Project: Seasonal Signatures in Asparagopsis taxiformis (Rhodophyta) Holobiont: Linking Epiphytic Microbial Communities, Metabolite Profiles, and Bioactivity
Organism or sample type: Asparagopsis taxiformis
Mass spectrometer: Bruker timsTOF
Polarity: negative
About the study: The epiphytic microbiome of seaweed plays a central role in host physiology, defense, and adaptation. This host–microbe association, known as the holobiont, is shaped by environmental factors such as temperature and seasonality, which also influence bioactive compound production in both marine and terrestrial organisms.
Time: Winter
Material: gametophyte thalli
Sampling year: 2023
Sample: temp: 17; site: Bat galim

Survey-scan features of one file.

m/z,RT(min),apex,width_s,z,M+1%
549.3295,7.54,1.1e4,6,1,28
351.2547,7.54,5.7e3,5,-,-
461.2918,7.56,6.7e3,7,1,30
569.6230,7.58,1.3e4,18,-,-
381.2326,7.60,1.2e4,6,-,-
369.2654,7.60,5.2e3,6,-,-
473.2836,7.62,1.8e4,7,1,35
507.1226,7.62,5.2e3,5,-,-
275.2023,7.65,1.5e5,7,1,20
297.2444,7.67,4.4e4,9,1,19
321.2443,7.69,1.3e4,9,1,26
425.2587,7.69,8.2e3,5,-,-
321.2112,7.71,1.7e4,7,-,-
251.2022,7.73,3.5e5,8,1,17
623.4178,7.75,1.1e4,5,1,33
299.2024,7.78,1.2e5,6,1,22
565.0718,7.78,1.9e4,10,1,22
563.0740,7.78,1.2e4,10,1,24
324.1182,7.84,9.3e3,5,-,-
325.1170,7.84,6.8e3,5,-,-
322.9947,7.86,1.8e4,6,-,-
351.2184,7.86,8.2e3,6,-,-
239.2022,7.88,2.0e4,12,1,16
233.1551,7.88,1.3e4,6,-,-
694.9358,7.88,9.6e3,5,-,-
692.9389,7.88,7.9e3,5,-,-
696.9330,7.88,6.7e3,5,-,-
599.0317,7.95,1.2e4,6,-,-
601.0294,7.95,8.6e3,6,-,-
597.0330,7.95,5.7e3,6,-,-
740.9233,7.95,5.5e3,6,-,-
447.2754,7.97,2.0e4,5,-,-
301.2180,8.00,3.4e6,7,1,22
257.2281,8.00,1.5e5,7,1,20
491.3235,8.00,1.0e5,8,1,28
551.3446,8.00,8.6e4,8,1,29
255.2336,8.00,4.9e4,11,1,17
537.3290,8.00,2.1e4,7,1,34
203.1809,8.00,1.9e4,7,-,-
323.2000,8.00,1.8e4,7,1,23
513.3054,8.00,1.2e4,13,1,25
459.3160,8.00,9.8e3,10,1,30
527.3000,8.00,9.5e3,7,1,31
369.2057,8.00,5.6e3,7,-,-
383.2212,8.00,5.5e3,7,-,-
227.2021,8.03,2.3e6,7,1,15
557.4986,8.03,5.2e3,7,-,-
253.2181,8.06,3.9e4,7,1,17
289.2181,8.06,8.2e3,8,-,-
353.2341,8.08,6.8e3,9,-,-
277.2180,8.11,3.0e5,9,1,19
335.2235,8.11,2.2e4,7,1,20
367.2132,8.11,9.6e3,6,-,-
563.0556,8.11,6.5e3,6,-,-
395.2811,8.13,9.0e3,11,1,30
871.4888,8.13,8.2e3,7,-,-
250.1456,8.13,6.4e3,6,-,-
461.3312,8.15,1.4e4,8,1,33
265.2179,8.15,8.1e3,8,-,-
459.1395,8.15,6.9e3,5,-,-
461.1376,8.15,6.3e3,5,-,-
517.3394,8.18,9.3e3,11,1,30
577.3605,8.18,9.2e3,11,1,33
597.0169,8.20,4.9e4,5,1,22
666.0608,8.20,2.5e4,5,1,49
595.0194,8.20,2.4e4,5,1,22
601.0113,8.20,1.9e4,5,1,23
507.1262,8.20,8.3e3,5,-,-
349.2425,8.22,1.2e4,4,-,-
126.9052,8.24,3.6e5,202,-,-
571.0229,8.24,7.5e3,7,-,-
698.9354,8.24,6.1e3,7,-,-
172.9108,8.24,5.3e3,7,-,-
293.2107,8.27,5.9e3,7,-,-
529.4252,8.27,5.5e3,6,-,-
253.2180,8.29,3.2e6,7,1,17
205.1602,8.29,1.7e5,7,1,16
583.5136,8.29,1.2e4,8,1,46
559.4234,8.29,8.0e3,6,1,40
449.3315,8.29,7.0e3,7,-,-
321.2058,8.29,6.1e3,7,-,-
301.1607,8.31,9.1e3,6,-,-
315.2337,8.34,6.9e3,7,-,-
337.2390,8.38,1.6e4,9,1,22
475.3472,8.42,1.4e4,7,1,29
281.2493,8.42,1.3e4,11,1,20
229.1604,8.45,9.7e3,8,-,-
325.2159,8.45,9.3e3,7,-,-
672.4887,8.45,6.5e3,7,-,-
303.2337,8.47,2.0e6,7,1,20
259.2437,8.47,2.0e4,7,1,22
722.9138,8.47,7.4e3,6,-,-
724.9109,8.47,5.5e3,6,-,-
463.2894,8.49,4.9e4,6,1,32
241.2179,8.52,3.9e5,7,1,17
477.3052,8.52,1.7e5,6,1,30
414.9069,8.52,1.2e4,6,-,-
279.2336,8.57,1.4e6,7,1,19
353.3068,8.57,2.0e4,7,1,25
609.5291,8.57,8.7e3,6,1,54
